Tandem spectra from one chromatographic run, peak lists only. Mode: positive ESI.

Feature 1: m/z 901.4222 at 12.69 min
                  M/Z    relative abundance
              487.228                     5
              765.444                   100
              766.448                    60
              767.442                     8
              898.663                     5

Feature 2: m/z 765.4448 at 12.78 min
                  M/Z    relative abundance
              170.980                     4
              211.011                     1
              323.198                    17
              324.201                     2
              431.195                     2
              465.239                    11
              466.244                     2
              487.221                    15
              488.223                     4
              595.472                     1
              637.478                     1
              763.488                     1
              765.445                   100

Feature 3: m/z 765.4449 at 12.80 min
                  M/Z    relative abundance
              124.938                     1
              170.981                     5
              211.013                     1
              323.197                    16
              324.200                     4
              431.196                     1
              465.238                    11
              466.241                     3
              487.220                    15
              488.225                     4
              595.472                     1
              637.486                     1
              763.495                     1
              765.444                   100

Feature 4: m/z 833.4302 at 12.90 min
                  M/Z    relative abundance
              148.999                     5
              323.195                     5
              465.237                     4
              487.220                     8
              673.485                     5
              765.445                   100
              766.449                    45
              767.460                    60
              768.462                    20
              769.465                     4
              799.492                     6
              800.494                     4
              831.518                     4

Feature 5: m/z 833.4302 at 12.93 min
                  M/Z    relative abundance
              148.998                     7
              170.982                     3
              323.198                     5
              465.237                     5
              487.220                     7
              673.480                     7
              674.480                     4
              765.443                    89
              766.450                    39
              767.458                   100
              768.463                    33
              769.463                     6
              799.491                    12
              800.489                     5

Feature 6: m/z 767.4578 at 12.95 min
                  M/Z    relative abundance
              170.981                     6
              323.198                    16
              324.200                     3
              325.213                     5
              465.240                    10
              466.241                     2
              467.257                     4
              487.222                    12
              488.224                     4
              489.235                     6
              747.501                     2
              765.444                    62
              767.460                   100

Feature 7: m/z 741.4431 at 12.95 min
                  M/Z    relative abundance
              148.998                   100
              167.009                     8
              465.237                    15
              467.253                     5
              595.472                    22
              596.475                     7
              597.487                    26
              598.492                     9
              617.455                    47
              618.459                    19
              619.470                    54
              620.473                    14
              739.428                     4
              741.445                    25

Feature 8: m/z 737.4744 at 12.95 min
                  M/Z    relative abundance
              121.102                    13
              148.997                    88
              167.009                    12
              323.201                    16
              463.217                    15
              465.239                    31
              595.472                   100
              596.478                    28
              597.490                    95
              598.488                    33
              611.466                    45
              612.469                    30
              617.456                    44
              737.471                    82

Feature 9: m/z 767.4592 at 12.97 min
                  M/Z    relative abundance
              170.980                     4
              323.197                    11
              324.200                     2
              325.212                     5
              465.240                     7
              466.244                     2
              467.253                     4
              468.258                     1
              487.221                     8
              488.223                     3
              489.238                     5
              747.496                     2
              765.445                    34
              767.459                   100

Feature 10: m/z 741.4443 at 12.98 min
                  M/Z    relative abundance
              148.998                   100
              167.008                     6
              465.238                    12
              467.251                     5
              595.473                    16
              596.478                     6
              597.488                    39
              598.494                    10
              617.455                    33
              618.458                    13
              619.469                    67
              620.475                    19
              739.430                     4
              741.445                    22

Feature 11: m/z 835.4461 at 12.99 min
                  M/Z    relative abundance
              323.200                     3
              325.216                     4
              487.218                     6
              765.447                    34
              766.447                    16
              767.459                   100
              768.462                    51
              769.470                    11
              800.492                     3

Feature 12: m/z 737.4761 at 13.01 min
                  M/Z    relative abundance
              121.103                     9
              148.996                    30
              183.042                     7
              261.221                     9
              323.196                     7
              459.188                     7
              465.242                    15
              595.477                    32
              596.472                    11
              597.487                   100
              598.496                    32
              611.456                    14
              617.452                    12
              737.479                    31

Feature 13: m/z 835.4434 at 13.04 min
                  M/Z    relative abundance
              149.000                     3
              487.220                     4
              765.444                    14
              766.448                     7
              767.460                   100
              768.463                    45
              769.469                    10
              800.487                     3

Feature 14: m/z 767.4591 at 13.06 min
                  M/Z    relative abundance
              170.981                     4
              323.196                     7
              324.197                     2
              325.212                     7
              326.215                     1
              465.239                     6
              467.254                     4
              468.258                     1
              487.220                     8
              488.226                     2
              489.235                     5
              597.489                     2
              765.445                    15
              767.459                   100

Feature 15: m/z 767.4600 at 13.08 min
                  M/Z    relative abundance
              170.980                     5
              323.198                     9
              324.201                     2
              325.212                     7
              326.216                     2
              465.239                     7
              466.243                     2
              467.253                     5
              487.221                    10
              488.225                     2
              489.234                     6
              490.240                     2
              765.445                    13
              767.460                   100

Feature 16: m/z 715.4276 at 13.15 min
                  M/Z    relative abundance
              120.967                    14
              149.000                    15
              437.205                    15
              459.191                    28
              573.488                    20
              593.455                     9
              597.488                    21
              598.489                     8
              599.503                    24
              600.508                     8
              617.445                     8
              619.468                    23
              621.486                    22
              715.430                   100

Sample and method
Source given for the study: food metagenome
Acquired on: maXis
Study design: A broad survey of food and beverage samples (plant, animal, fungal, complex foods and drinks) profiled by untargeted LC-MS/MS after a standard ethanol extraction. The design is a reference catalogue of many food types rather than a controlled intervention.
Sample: food category: food_source_plant; material: Broccoli_raw; extract: ethanol-water (19:1); setting: solid material, frozen; method: C18 reverse phase UHPLC, ESI positive, Bruker maXis impact HD
Title: GFOP - Food - Beverage - Data set 1
MassIVE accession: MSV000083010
